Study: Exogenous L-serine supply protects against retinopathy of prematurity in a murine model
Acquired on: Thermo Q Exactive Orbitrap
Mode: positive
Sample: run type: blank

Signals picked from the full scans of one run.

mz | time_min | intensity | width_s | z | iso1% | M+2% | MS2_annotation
302.916 | 5.51 | 1.2e6 | 15 | 1 | 3 | 50 |
256.263 | 5.51 | 3.6e5 | 570 | - | - | - |
103.955 | 5.51 | 1.7e5 | 7 | - | - | - |
223.949 | 5.53 | 1.6e6 | 12 | 1 | 5 | 42 |
88.022 | 5.53 | 2.0e5 | 13 | 1 | 3 | 3 |
303.924 | 5.53 | 1.7e5 | 9 | - | - | - |
291.071 | 5.53 | 8.7e4 | 147 | - | - | - |
306.911 | 5.53 | 7.0e4 | 13 | - | - | - |
305.923 | 5.53 | 6.7e4 | 11 | - | - | - |
182.922 | 5.53 | 5.7e4 | 12 | - | - | - |
227.943 | 5.53 | 5.0e4 | 12 | - | - | - |
271.952 | 5.60 | 1.6e5 | 12 | 1 | 7 | 34 |
106.086 | 5.60 | 6.4e4 | 17 | - | - | - |
239.980 | 5.64 | 1.0e5 | 12 | 1 | 7 | 40 |
192.985 | 5.66 | 1.5e5 | 13 | 1 | 5 | 43 |
148.096 | 5.71 | 2.8e5 | 21 | 1 | 5 | - |
98.072 | 5.75 | 6.4e5 | 5 | - | - | - |
101.071 | 5.75 | 4.4e5 | 5 | - | - | - |
73.077 | 5.75 | 3.4e5 | 5 | - | - | - |
75.056 | 5.75 | 2.3e5 | 5 | - | - | - |
102.066 | 5.75 | 1.9e5 | 5 | - | - | - |
112.087 | 5.75 | 1.8e5 | 5 | - | - | - |
84.056 | 5.75 | 1.7e5 | 5 | - | - | - |
87.056 | 5.75 | 1.7e5 | 5 | - | - | - |
140.082 | 5.75 | 1.5e5 | 5 | - | - | - |
88.051 | 5.75 | 1.4e5 | 173 | - | - | - |
114.066 | 5.75 | 1.2e5 | 5 | - | - | - |
89.035 | 5.75 | 1.0e5 | 5 | - | - | - |
89.071 | 5.75 | 1.0e5 | 5 | - | - | - |
100.051 | 5.75 | 9.2e4 | 5 | - | - | - |
113.071 | 5.75 | 9.0e4 | 5 | - | - | - |
85.040 | 5.75 | 8.6e4 | 7 | - | - | - |
128.082 | 5.75 | 8.6e4 | 5 | - | - | - |
137.082 | 5.75 | 8.3e4 | 5 | - | - | - |
126.066 | 5.75 | 7.4e4 | 5 | - | - | - |
116.082 | 5.75 | 7.2e4 | 5 | - | - | - |
130.061 | 5.75 | 6.4e4 | 5 | - | - | - |
103.087 | 5.75 | 6.1e4 | 9 | - | - | - |
141.077 | 5.75 | 6.0e4 | 9 | - | - | - |
156.076 | 5.75 | 5.6e4 | 7 | - | - | - |
115.087 | 5.75 | 5.2e4 | 5 | - | - | - |
99.067 | 5.75 | 4.8e4 | 5 | - | - | - |
131.081 | 5.75 | 4.6e4 | 7 | - | - | - |
130.086 | 5.79 | 3.9e5 | 17 | 1 | 5 | - |
103.955 | 5.84 | 1.6e5 | 16 | - | - | - |
134.081 | 5.90 | 5.0e4 | 17 | - | - | - |
183.101 | 5.99 | 4.7e4 | 24 | 1 | 13 | - |
103.955 | 6.01 | 1.6e5 | 13 | - | - | - |
98.072 | 6.08 | 2.4e5 | 5 | - | - | - |
112.087 | 6.08 | 8.9e4 | 5 | - | - | - |
137.082 | 6.08 | 6.4e4 | 5 | - | - | - |
268.103 | 6.15 | 2.2e5 | 21 | - | - | - |
93.045 | 6.15 | 5.9e4 | 16 | - | - | - |
121.040 | 6.17 | 7.1e5 | 16 | 1 | 5 | - |
139.050 | 6.17 | 3.6e5 | 16 | 1 | 5 | - |
182.190 | 6.28 | 1.6e5 | 20 | 1 | 11 | - |
349.074 | 6.30 | 8.4e4 | 186 | - | - | - |
103.955 | 6.34 | 1.5e5 | 11 | - | - | - |
189.123 | 6.50 | 1.8e5 | 168 | - | - | - |
136.062 | 6.68 | 1.6e5 | 31 | 1 | 5 | - |
103.955 | 6.72 | 1.6e5 | 24 | - | - | - |
130.159 | 6.75 | 4.4e6 | 17 | 1 | 0 | - |
131.162 | 6.75 | 3.7e5 | 17 | 1 | 3 | - |
307.027 | 6.75 | 5.0e4 | 188 | - | - | - |
103.955 | 6.99 | 1.5e5 | 11 | - | - | - |
128.071 | 7.10 | 5.0e4 | 211 | - | - | - |
114.066 | 7.12 | 1.1e5 | 15 | - | - | - |
150.112 | 7.19 | 1.5e6 | 15 | 1 | 5 | - |
103.955 | 7.23 | 1.6e5 | 21 | - | - | - |
105.954 | 7.23 | 6.0e4 | 23 | - | - | - |
122.081 | 7.30 | 1.7e6 | 271 | 1 | 4 | - |
112.051 | 7.32 | 2.6e5 | 466 | - | - | - |
176.113 | 7.32 | 1.6e5 | 17 | - | - | - |
129.105 | 7.32 | 1.4e5 | 17 | - | - | - |
120.081 | 7.32 | 8.8e4 | 16 | - | - | - |
166.086 | 7.32 | 7.9e4 | 17 | 1 | 9 | - |
73.077 | 7.39 | 1.1e5 | 5 | - | - | - |
124.087 | 7.43 | 2.5e5 | 13 | - | - | - |
103.955 | 7.48 | 1.6e5 | 7 | - | - | - |
159.062 | 7.50 | 4.8e4 | 13 | - | - | - |
137.081 | 7.52 | 6.3e4 | 11 | - | - | - |
124.087 | 7.54 | 2.5e5 | 15 | - | - | - |
190.107 | 7.57 | 2.0e5 | 270 | - | - | - |
235.060 | 7.57 | 4.8e4 | 160 | - | - | - |
130.050 | 7.66 | 1.7e5 | 13 | 1 | 4 | - |
263.037 | 7.68 | 5.9e4 | 186 | - | - | - |
84.045 | 7.68 | 4.7e4 | 16 | - | - | - |
281.047 | 7.70 | 1.2e5 | 186 | - | - | - |
105.954 | 7.72 | 6.3e4 | 29 | - | - | - |
127.073 | 7.72 | 5.5e4 | 14 | - | - | - |
190.050 | 7.75 | 7.7e4 | 174 | - | - | - |
124.087 | 7.77 | 2.5e5 | 110 | - | - | - |
229.050 | 7.95 | 4.6e5 | 177 | 1 | 7 | - |
103.955 | 8.02 | 1.8e5 | 34 | - | - | - |
105.954 | 8.05 | 7.0e4 | 15 | - | - | - |
103.955 | 8.18 | 1.7e5 | 6 | - | - | - |
115.087 | 8.18 | 5.3e4 | 16 | - | - | - |
105.954 | 8.27 | 6.4e4 | 14 | - | - | - |
103.955 | 8.32 | 1.7e5 | 14 | - | - | - |
105.954 | 8.39 | 6.2e4 | 23 | - | - | - |
123.092 | 8.48 | 8.6e4 | 31 | 1 | 8 | - |
168.068 | 8.50 | 7.4e5 | 410 | 1 | 4 | 3 |
98.072 | 8.50 | 1.1e5 | 5 | - | - | - |
112.087 | 8.50 | 5.6e4 | 5 | - | - | - |
132.102 | 8.52 | 1.7e5 | 20 | - | - | - |
86.097 | 8.52 | 1.2e5 | 22 | - | - | - |
139.988 | 8.52 | 1.0e5 | 13 | - | - | - |
193.001 | 8.52 | 6.6e4 | 13 | - | - | - |
139.119 | 8.52 | 5.7e4 | 15 | - | - | - |
178.986 | 8.52 | 5.1e4 | 12 | - | - | - |
207.017 | 8.54 | 8.6e4 | 13 | 1 | 9 | 34 |
213.113 | 8.59 | 9.0e4 | 14 | 1 | 15 | - |
103.955 | 8.61 | 1.4e5 | 8 | - | - | - |
138.048 | 8.68 | 6.0e4 | 14 | - | - | - |
156.072 | 8.70 | 1.8e5 | 15 | - | - | - |
152.056 | 8.70 | 6.5e4 | 31 | - | - | - |
139.050 | 8.75 | 1.1e6 | 11 | 1 | 6 | - |
121.040 | 8.75 | 4.9e4 | 11 | - | - | - |
105.954 | 8.89 | 5.5e4 | 14 | - | - | - |
104.071 | 8.91 | 4.8e5 | 376 | 1 | 4 | - |
105.954 | 9.14 | 6.4e4 | 18 | - | - | - |
103.955 | 9.16 | 1.7e5 | 21 | - | - | - |
105.954 | 9.30 | 6.5e4 | 7 | - | - | - |
103.955 | 9.49 | 1.7e5 | 14 | - | - | - |
118.086 | 9.56 | 4.2e5 | 14 | 1 | 5 | - |
124.087 | 9.65 | 1.9e5 | 22 | - | - | - |
149.023 | 9.72 | 6.0e5 | 10 | 1 | 7 | - |
103.955 | 9.72 | 1.6e5 | 15 | - | - | - |
105.954 | 9.72 | 6.6e4 | 26 | - | - | - |
210.997 | 9.74 | 5.6e4 | 10 | - | - | - |
103.955 | 9.81 | 1.5e5 | 10 | - | - | - |
72.081 | 9.83 | 2.2e5 | 203 | - | - | - |
182.081 | 9.90 | 5.2e4 | 14 | - | - | - |
192.108 | 9.92 | 1.5e5 | 14 | - | - | - |
145.099 | 9.92 | 4.6e4 | 10 | - | - | - |
103.955 | 9.99 | 1.5e5 | 5 | - | - | - |
124.087 | 10.01 | 1.8e5 | 12 | - | - | - |
105.954 | 10.01 | 6.3e4 | 26 | - | - | - |
103.955 | 10.11 | 1.6e5 | 10 | - | - | - |
348.069 | 10.15 | 1.2e5 | 8 | - | - | - |
268.103 | 10.17 | 1.3e5 | 10 | 1 | 10 | - |
103.955 | 10.29 | 1.4e5 | 8 | - | - | - |
203.052 | 10.34 | 8.4e4 | 14 | - | - | - |
277.089 | 10.43 | 5.0e4 | 189 | - | - | - |
239.001 | 10.52 | 1.9e5 | 370 | - | - | - |
124.087 | 10.52 | 1.6e5 | 11 | - | - | - |
105.954 | 10.57 | 5.8e4 | 15 | - | - | - |
103.955 | 10.59 | 1.5e5 | 31 | - | - | - |
70.066 | 10.75 | 4.8e4 | 15 | - | - | - |
116.071 | 10.78 | 3.0e5 | 12 | 1 | 4 | - |
122.084 | 10.78 | 1.9e5 | 12 | - | - | - |
103.955 | 10.89 | 1.4e5 | 15 | - | - | - |
124.087 | 10.94 | 1.7e5 | 351 | - | - | - |
120.048 | 10.94 | 4.8e4 | 232 | - | - | - |
105.954 | 10.96 | 5.2e4 | 5 | - | - | - |
103.955 | 11.12 | 1.4e5 | 5 | - | - | - |
148.060 | 11.21 | 1.7e5 | 11 | 1 | 5 | - |
130.050 | 11.21 | 6.0e4 | 21 | - | - | - |
84.045 | 11.21 | 5.0e4 | 12 | - | - | - |
154.074 | 11.21 | 4.8e4 | 10 | - | - | - |
103.955 | 11.23 | 1.3e5 | 10 | - | - | - |
134.045 | 11.30 | 6.9e4 | 10 | - | - | - |
103.955 | 11.42 | 1.3e5 | 24 | - | - | - |
185.164 | 11.44 | 1.6e5 | 26 | 1 | 10 | - |
247.139 | 11.49 | 6.0e4 | 10 | 1 | 9 | - |
125.076 | 11.55 | 9.9e4 | 12 | 1 | 6 | - |
120.066 | 11.55 | 5.3e4 | 14 | - | - | - |
105.954 | 11.60 | 5.0e4 | 10 | - | - | - |
428.036 | 11.65 | 5.9e4 | 26 | 1 | 11 | - |
174.087 | 11.67 | 8.4e4 | 84 | 1 | 8 | - |
105.954 | 11.67 | 5.8e4 | 15 | - | - | - |
162.112 | 11.81 | 8.3e4 | 10 | 1 | 7 | - |
252.143 | 11.83 | 8.1e4 | 133 | - | - | - |
128.953 | 11.86 | 1.1e5 | 191 | - | - | - |
160.180 | 11.97 | 9.4e4 | 116 | 1 | 9 | - |
90.055 | 12.02 | 7.8e4 | 14 | - | - | - |
132.077 | 12.06 | 5.1e5 | 10 | 1 | 3 | 2 |
158.154 | 12.06 | 2.8e5 | 14 | 1 | 7 | - |
103.955 | 12.13 | 1.4e5 | 29 | - | - | - |
147.076 | 12.16 | 3.6e5 | 11 | 1 | 4 | - |
130.050 | 12.16 | 3.5e5 | 11 | 1 | 4 | - |
365.104 | 12.16 | 1.4e5 | 11 | 1 | 11 | - |
84.045 | 12.16 | 1.2e5 | 12 | - | - | - |
220.925 | 12.25 | 6.5e4 | 24 | - | - | - |
142.948 | 12.27 | 8.0e4 | 37 | - | - | - |
105.954 | 12.32 | 5.5e4 | 18 | - | - | - |
148.060 | 12.37 | 7.6e4 | 40 | - | - | - |
103.955 | 12.41 | 1.5e5 | 11 | - | - | - |
254.938 | 12.41 | 9.9e4 | 52 | - | - | - |
276.920 | 12.43 | 5.2e4 | 40 | - | - | - |
105.954 | 12.43 | 5.2e4 | 30 | - | - | - |
316.894 | 12.43 | 5.0e4 | 22 | - | - | - |
256.927 | 12.48 | 6.5e4 | 19 | - | - | - |
200.997 | 12.50 | 1.3e5 | 44 | - | - | - |
258.109 | 12.57 | 1.4e5 | 11 | 1 | 9 | - |
156.076 | 12.59 | 9.9e5 | 25 | 1 | 5 | - | C6H10N3O2+
165.088 | 12.62 | 9.3e5 | 23 | - | - | - |
110.071 | 12.62 | 3.8e5 | 25 | - | - | - |
364.064 | 12.62 | 1.2e5 | 12 | 1 | 11 | - |
152.056 | 12.62 | 7.4e4 | 18 | - | - | - |
118.079 | 12.64 | 3.0e5 | 23 | - | - | - |
106.050 | 12.66 | 2.3e5 | 12 | 1 | 3 | - |
110.057 | 12.68 | 1.6e5 | 11 | - | - | - |
76.040 | 12.73 | 6.7e4 | 10 | - | - | - |
198.943 | 12.75 | 9.6e4 | 37 | - | - | - |
176.961 | 12.78 | 4.5e5 | 48 | - | - | - |
103.955 | 12.80 | 1.3e5 | 39 | - | - | - |
146.092 | 12.80 | 1.1e5 | 20 | 1 | 4 | - |
277.102 | 12.80 | 7.0e4 | 11 | 1 | 12 | - |
260.964 | 12.80 | 5.3e4 | 17 | - | - | - |
236.927 | 12.82 | 4.9e4 | 17 | - | - | - |
248.021 | 12.82 | 4.6e4 | 13 | - | - | - |
142.938 | 12.98 | 9.8e4 | 20 | - | - | - |
142.026 | 13.11 | 4.7e5 | 14 | - | - | - |
220.003 | 13.11 | 1.1e5 | 15 | - | - | - |
159.076 | 13.14 | 4.5e5 | 10 | 1 | 5 | - |
164.008 | 13.14 | 1.6e5 | 15 | - | - | - |
241.985 | 13.14 | 5.4e4 | 18 | - | - | - |
176.103 | 13.16 | 4.4e5 | 10 | 1 | 5 | - |
103.955 | 13.25 | 1.1e5 | 10 | - | - | - |
105.954 | 13.32 | 4.9e4 | 55 | - | - | - |
142.948 | 13.43 | 5.8e4 | 156 | - | - | - |
103.955 | 13.53 | 1.2e5 | 79 | - | - | - |
613.158 | 13.64 | 2.4e5 | 8 | 1 | 22 | 7 |
307.082 | 13.64 | 1.8e5 | 8 | - | - | - |
262.050 | 13.64 | 7.1e4 | 21 | - | - | - |
635.140 | 13.64 | 6.3e4 | 10 | 1 | 26 | - |
184.073 | 13.66 | 9.9e5 | 21 | 1 | 4 | - |
220.925 | 13.89 | 6.4e4 | 200 | - | - | - |
399.144 | 14.12 | 1.7e5 | 26 | 1 | 17 | - |
105.954 | 14.19 | 4.8e4 | 8 | - | - | - |
105.954 | 14.38 | 4.8e4 | 14 | - | - | - |
105.954 | 14.61 | 4.8e4 | 10 | - | - | - |
103.955 | 14.74 | 1.1e5 | 10 | - | - | - |
106.086 | 15.20 | 1.7e5 | 32 | - | - | - |
103.955 | 15.36 | 1.1e5 | 45 | - | - | - |
90.092 | 15.59 | 1.3e5 | 23 | - | - | - |
344.058 | 15.66 | 5.3e5 | 8 | 1 | 10 | 1 |
322.076 | 15.66 | 4.0e5 | 8 | 1 | 10 | - |
360.032 | 15.66 | 6.7e4 | 8 | - | - | - |
304.065 | 15.66 | 4.9e4 | 8 | - | - | - |
103.955 | 15.80 | 1.1e5 | 41 | - | - | - |
263.082 | 15.82 | 6.5e4 | 122 | - | - | - |
72.081 | 15.89 | 2.1e5 | 196 | - | - | - |
160.180 | 15.94 | 1.1e5 | 182 | 1 | 9 | - |
128.953 | 16.24 | 9.3e4 | 168 | - | - | - |
225.126 | 16.35 | 6.7e4 | 279 | - | - | - |
120.048 | 16.37 | 7.7e4 | 192 | - | - | - |
229.050 | 16.40 | 4.3e5 | 164 | - | - | - |
281.048 | 16.40 | 1.6e5 | 161 | - | - | - |
239.001 | 16.42 | 3.1e5 | 149 | - | - | - |
130.097 | 16.42 | 1.1e5 | 23 | 1 | 5 | - |
103.955 | 16.42 | 9.8e4 | 11 | - | - | - |
70.066 | 16.42 | 6.2e4 | 31 | - | - | - |
138.058 | 16.42 | 5.6e4 | 193 | - | - | - |
247.108 | 16.44 | 9.8e4 | 120 | - | - | - |
263.037 | 16.44 | 7.4e4 | 165 | 1 | 7 | 8 |
138.105 | 16.44 | 7.2e4 | 23 | - | - | - |
103.955 | 16.58 | 1.0e5 | 32 | - | - | - |
105.954 | 16.58 | 4.9e4 | 45 | - | - | - |
278.861 | 16.60 | 7.4e4 | 27 | - | - | - |
257.932 | 16.65 | 3.2e6 | 17 | 1 | 0 | 1 |
262.887 | 16.65 | 7.8e5 | 27 | - | - | - |
514.857 | 16.65 | 1.3e5 | 11 | - | - | - |
335.909 | 16.65 | 1.0e5 | 22 | - | - | - |
274.958 | 16.65 | 9.2e4 | 16 | - | - | - |
519.813 | 16.65 | 7.0e4 | 16 | - | - | - |
319.879 | 16.65 | 4.8e4 | 26 | - | - | - |
524.768 | 16.65 | 4.8e4 | 20 | - | - | - |
497.831 | 16.67 | 7.7e4 | 11 | - | - | - |
199.008 | 16.74 | 6.6e4 | 395 | - | - | - |
174.972 | 16.74 | 5.4e4 | 401 | - | - | - |
300.843 | 16.76 | 5.2e4 | 41 | - | - | - |
284.869 | 16.78 | 2.2e5 | 41 | - | - | - |
340.865 | 16.78 | 5.3e4 | 31 | - | - | - |
197.988 | 16.82 | 2.4e5 | 443 | - | - | - |
124.087 | 16.96 | 1.2e5 | 72 | - | - | - |
105.954 | 16.96 | 4.8e4 | 18 | - | - | - |
103.955 | 17.05 | 9.4e4 | 6 | - | - | - |
103.955 | 17.15 | 1.1e5 | 12 | - | - | - |
90.092 | 17.31 | 1.2e5 | 49 | - | - | - |
105.954 | 17.35 | 4.6e4 | 19 | - | - | - |
103.955 | 17.40 | 1.0e5 | 10 | - | - | - |
247.108 | 17.42 | 5.3e4 | 124 | - | - | - |
103.955 | 17.56 | 1.0e5 | 19 | - | - | - |
74.097 | 17.81 | 9.3e5 | 712 | - | - | - |
103.955 | 17.83 | 1.0e5 | 29 | - | - | - |
263.037 | 18.02 | 7.8e4 | 279 | - | - | - |
224.094 | 18.04 | 2.1e5 | 527 | - | - | - |
124.087 | 18.24 | 1.0e5 | 427 | - | - | - |
104.107 | 18.41 | 2.7e5 | 33 | 1 | 4 | - |
137.071 | 18.50 | 5.1e4 | 21 | - | - | - |
103.955 | 18.59 | 1.1e5 | 26 | - | - | - |
103.955 | 18.80 | 1.0e5 | 8 | - | - | - |
337.898 | 18.80 | 9.7e4 | 14 | - | - | - |
281.047 | 19.02 | 1.7e5 | 270 | - | - | - |
139.018 | 19.02 | 1.3e5 | 530 | - | - | - |
103.955 | 19.12 | 1.1e5 | 20 | - | - | - |
103.955 | 19.21 | 1.1e5 | 7 | - | - | - |
203.150 | 19.62 | 1.4e5 | 25 | 1 | 11 | - |
103.955 | 19.69 | 1.0e5 | 39 | - | - | - |
86.097 | 19.92 | 2.1e6 | 65 | - | - | - |
103.955 | 20.01 | 9.4e4 | 7 | - | - | - |
87.100 | 20.03 | 1.2e5 | 58 | - | - | - |
239.001 | 20.06 | 3.5e5 | 273 | - | - | - |
103.955 | 20.08 | 9.9e4 | 7 | - | - | - |
138.058 | 20.15 | 7.3e4 | 293 | - | - | - |
120.048 | 20.17 | 8.9e4 | 296 | - | - | - |
103.955 | 20.40 | 9.6e4 | 27 | - | - | - |
133.097 | 20.51 | 4.5e5 | 23 | 1 | 4 | - |
116.071 | 20.51 | 4.4e5 | 23 | 1 | 4 | - |
70.066 | 20.51 | 8.2e4 | 26 | - | - | - |
115.087 | 20.54 | 9.5e4 | 23 | - | - | - |
103.955 | 20.67 | 9.9e4 | 15 | - | - | - |
103.955 | 21.07 | 9.6e4 | 8 | - | - | - |
103.955 | 21.18 | 9.5e4 | 10 | - | - | - |
229.050 | 21.39 | 5.3e5 | 274 | - | - | - |
103.955 | 21.46 | 9.1e4 | 18 | - | - | - |
202.921 | 21.48 | 6.1e4 | 61 | - | - | - |
72.081 | 21.55 | 2.7e5 | 353 | - | - | - |
175.144 | 21.69 | 6.0e4 | 61 | - | - | - |
245.023 | 21.80 | 8.8e4 | 55 | 1 | 12 | 9 |
160.901 | 21.82 | 5.0e5 | 18 | 1 | 1 | 12 |
176.875 | 21.82 | 7.0e4 | 10 | - | - | - |
266.865 | 21.87 | 9.9e4 | 47 | - | - | - |
306.857 | 21.87 | 8.8e4 | 42 | - | - | - |
372.829 | 21.89 | 5.7e4 | 42 | - | - | - |
94.930 | 21.92 | 1.6e5 | 44 | - | - | - |
103.955 | 21.92 | 9.8e4 | 24 | - | - | - |
263.082 | 21.92 | 5.4e4 | 55 | - | - | - |
290.883 | 21.94 | 1.9e5 | 35 | - | - | - |
74.097 | 21.96 | 9.5e5 | 186 | - | - | - |
462.819 | 21.96 | 4.9e4 | 24 | - | - | - |
396.848 | 21.99 | 8.4e4 | 25 | - | - | - |
128.953 | 22.01 | 2.6e6 | 24 | 1 | 1 | 1 |
144.927 | 22.01 | 1.2e6 | 60 | - | - | - |
234.917 | 22.01 | 3.0e5 | 25 | 1 | 2 | - |
78.956 | 22.01 | 2.4e5 | 35 | - | - | - |
250.891 | 22.01 | 2.3e5 | 40 | 1 | 2 | - |
274.909 | 22.01 | 2.2e5 | 22 | - | - | - |
340.881 | 22.01 | 1.2e5 | 21 | 1 | 6 | - |
146.925 | 22.01 | 8.1e4 | 43 | - | - | - |
380.874 | 22.01 | 6.5e4 | 21 | - | - | - |
168.946 | 22.03 | 1.5e5 | 22 | - | - | - |
356.855 | 22.08 | 1.2e5 | 32 | - | - | - |
184.919 | 22.08 | 9.3e4 | 47 | - | - | - |
103.955 | 22.10 | 9.3e4 | 19 | - | - | - |
169.094 | 22.43 | 6.8e4 | 21 | - | - | - |
130.086 | 22.45 | 5.1e5 | 19 | 1 | 5 | - |
147.112 | 22.47 | 8.0e5 | 19 | 1 | 5 | - |
84.081 | 22.47 | 3.3e5 | 19 | 1 | 4 | - |
191.076 | 22.47 | 6.1e4 | 23 | 1 | 10 | - |
137.103 | 22.47 | 5.6e4 | 18 | - | - | - |
90.095 | 22.47 | 4.9e4 | 18 | - | - | - |
155.127 | 22.50 | 9.4e4 | 18 | - | - | - |
175.160 | 22.66 | 6.9e4 | 12 | - | - | - |
116.071 | 22.68 | 8.5e4 | 29 | - | - | - |
175.118 | 22.70 | 8.7e6 | 29 | 1 | 7 | - | Arginine, C6H14N4O2 [M+H]+
185.127 | 22.70 | 3.9e6 | 26 | - | - | - |
130.097 | 22.70 | 1.3e5 | 26 | 1 | 5 | - |
158.092 | 22.70 | 1.2e5 | 25 | 1 | 8 | - |
176.116 | 22.70 | 1.0e5 | 27 | 1 | 6 | - |
184.123 | 22.72 | 1.5e5 | 25 | - | - | - |
175.161 | 22.79 | 5.7e4 | 7 | 1 | 8 | - |
189.134 | 22.91 | 7.2e4 | 22 | - | - | - |
103.955 | 23.18 | 8.8e4 | 12 | - | - | - |
189.159 | 23.32 | 7.5e4 | 37 | - | - | - |
161.128 | 23.44 | 4.3e5 | 26 | 1 | 6 | - |
246.180 | 23.51 | 3.6e5 | 22 | 1 | 11 | - |
103.955 | 23.74 | 7.5e4 | 28 | - | - | - |
103.955 | 24.08 | 8.2e4 | 17 | - | - | - |
103.955 | 24.22 | 7.9e4 | 18 | - | - | - |
103.955 | 24.77 | 7.7e4 | 19 | - | - | - |
103.955 | 25.05 | 6.6e4 | 7 | - | - | - |
103.955 | 25.11 | 7.7e4 | 5 | - | - | - |
175.144 | 25.16 | 4.6e4 | 65 | - | - | - |
103.955 | 25.23 | 6.4e4 | 5 | - | - | - |
103.955 | 25.41 | 7.4e4 | 27 | - | - | - |
103.955 | 25.75 | 6.8e4 | 10 | - | - | - |
103.955 | 26.03 | 6.9e4 | 19 | - | - | - |
103.955 | 26.26 | 6.7e4 | 5 | - | - | - |
103.955 | 26.46 | 6.9e4 | 16 | - | - | - |
103.955 | 26.62 | 6.4e4 | 5 | - | - | - |
103.955 | 27.22 | 7.2e4 | 34 | - | - | - |
103.955 | 27.86 | 5.5e4 | 22 | - | - | - |
103.956 | 28.29 | 5.7e4 | 8 | - | - | - |
103.955 | 28.59 | 5.6e4 | 31 | - | - | - |
103.956 | 29.06 | 5.0e4 | 15 | - | - | - |
103.956 | 29.36 | 5.0e4 | 11 | - | - | - |
103.955 | 29.45 | 4.8e4 | 12 | - | - | - |
103.956 | 29.64 | 5.3e4 | 5 | - | - | - |
